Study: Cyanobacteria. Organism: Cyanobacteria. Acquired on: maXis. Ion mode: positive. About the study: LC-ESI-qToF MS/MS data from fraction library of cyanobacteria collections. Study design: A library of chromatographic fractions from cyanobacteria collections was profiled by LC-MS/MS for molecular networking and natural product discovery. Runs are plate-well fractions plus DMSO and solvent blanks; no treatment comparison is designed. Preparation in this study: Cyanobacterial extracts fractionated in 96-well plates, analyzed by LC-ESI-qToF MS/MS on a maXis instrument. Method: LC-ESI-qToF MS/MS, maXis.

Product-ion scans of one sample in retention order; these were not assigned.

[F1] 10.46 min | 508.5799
155.1444 8
226.9465 5
233.8670 6
242.2564 6
254.2760 6
257.2968 6
260.8978 7
270.3172 6
286.3133 6
306.8832 9
310.8081 6
373.1522 6
375.8869 7
390.8429 6
413.2662 7
437.1689 5
439.1561 6
441.1909 6
442.8756 5
461.9478 6
474.4020 7
487.8172 6
492.5528 12
506.5819 7
508.5789 100

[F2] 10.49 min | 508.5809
112.8819 10
177.0935 9
215.7882 8
226.9497 10
230.0835 7
231.0960 8
251.0140 8
257.2933 8
262.9120 12
270.3103 7
271.2175 11
272.9542 10
287.3040 8
307.9021 9
363.7878 7
392.1183 9
413.2563 7
431.2842 9
453.7891 7
478.9162 8
505.3261 10
506.5647 9
508.5780 100

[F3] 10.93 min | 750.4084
133.0897 11
158.9576 11
188.9583 11
192.1067 9
226.9485 17
252.8777 8
259.1256 19
352.7906 10
357.1405 10
385.2315 12
388.8417 9
391.1331 8
398.8187 8
430.9283 13
471.1076 9
511.9464 9
614.8162 9
635.3671 8
697.6320 8
709.3793 100
710.3797 46
711.3743 35
712.3722 18
714.3759 9
746.8483 45
747.8455 14
747.9064 10
748.8521 21

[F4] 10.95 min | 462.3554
120.0815 20
158.9638 24
205.1545 21
218.8868 19
226.9503 100
238.9129 18
254.2790 22
265.1974 19
415.7693 19
415.9804 18
436.1050 20
444.3987 18
446.8482 18
448.2756 20
459.2350 19
459.4697 19
460.2622 24
460.3203 18
460.4989 19
462.3511 60

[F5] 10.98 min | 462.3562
158.9658 64
226.9502 100
255.2390 39
271.9760 41
328.9507 42
331.1709 33
357.6951 30
361.3186 28
391.3789 39
423.0133 31
446.3656 32
460.3040 31
460.4789 22
460.7986 46
462.3531 86

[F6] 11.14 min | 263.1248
147.1076 8
148.9309 7
180.9820 6
188.0871 8
219.8523 5
242.8689 12
261.0233 9
261.1284 79
263.1243 100

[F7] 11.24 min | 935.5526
90.9771 9
158.9639 11
226.9527 40
277.1731 9
294.9378 14
320.8693 17
362.9239 12
430.9157 18
465.2367 10
466.2272 11
478.2310 9
494.2340 11
498.9035 15
503.2391 20
504.2538 16
534.2623 15
551.2294 17
566.8938 9
579.2565 24
580.2751 11
633.0406 9
728.7848 13
770.8447 15
833.5632 9
859.5543 13
918.5399 10
932.7575 9
935.5586 100

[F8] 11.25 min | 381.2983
104.9756 7
147.0309 11
165.0358 7
173.0286 6
175.0554 6
179.0573 8
200.1716 7
202.8019 7
205.0786 7
217.0986 9
226.9497 11
231.1124 7
243.1349 7
245.1377 15
247.1361 8
255.1284 6
259.1477 19
260.1536 7
273.1663 11
284.1431 6
315.2155 13
327.3400 8
342.2215 100
343.2278 19
344.2193 18
378.2461 8
379.1408 7
381.3028 20

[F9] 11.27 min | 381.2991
116.0532 8
130.9653 9
141.1231 7
158.9638 4
174.9398 5
175.9534 5
189.0744 5
200.0421 4
214.0714 5
217.1007 6
218.1052 4
232.1241 4
245.1329 5
246.1327 5
252.2720 5
259.1493 9
272.1507 6
273.1629 5
277.7612 5
295.1480 4
313.1835 4
315.2132 25
316.2168 5
317.1788 6
342.2222 100
343.2242 22
344.2164 7
381.2973 9

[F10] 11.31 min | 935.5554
226.9527 4
362.9268 3
465.2307 5
476.2559 3
478.2357 3
480.2497 3
493.2578 3
503.2444 11
504.2490 9
505.2522 5
521.2485 4
534.2620 18
535.2668 7
536.2720 3
551.2357 5
551.2639 3
552.2370 5
579.2606 17
580.2640 7
581.2709 3
594.2727 3
607.2527 3
625.2693 3
638.2742 6
639.2785 4
667.2737 6
917.5482 4
935.5535 100

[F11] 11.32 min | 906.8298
140.8840 9
158.9634 11
206.0684 10
208.8980 9
226.9515 100
227.9608 9
362.9273 29
430.9140 21
449.9387 11
492.2638 11
498.9083 15
510.4008 10
534.2806 10
547.3050 12
565.2271 9
566.8867 15
575.2534 13
575.3061 14
601.3124 10
601.4393 10
607.2404 10
609.2254 12
634.8812 22
702.8577 22
770.8376 11
838.8187 10
903.5563 12
904.5597 10

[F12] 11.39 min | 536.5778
184.8920 6
226.9546 9
239.1456 6
247.1744 8
247.2433 8
254.2933 9
265.9585 7
270.3190 7
273.1638 6
284.2931 15
285.2892 6
318.7946 8
380.7869 7
401.1712 6
438.4267 6
453.7963 8
478.5327 6
492.5479 13
516.1210 7
520.5857 7
523.4266 6
532.3622 11
533.3408 10
533.3821 16
534.4103 8
534.5613 6
534.6050 8
536.5811 100
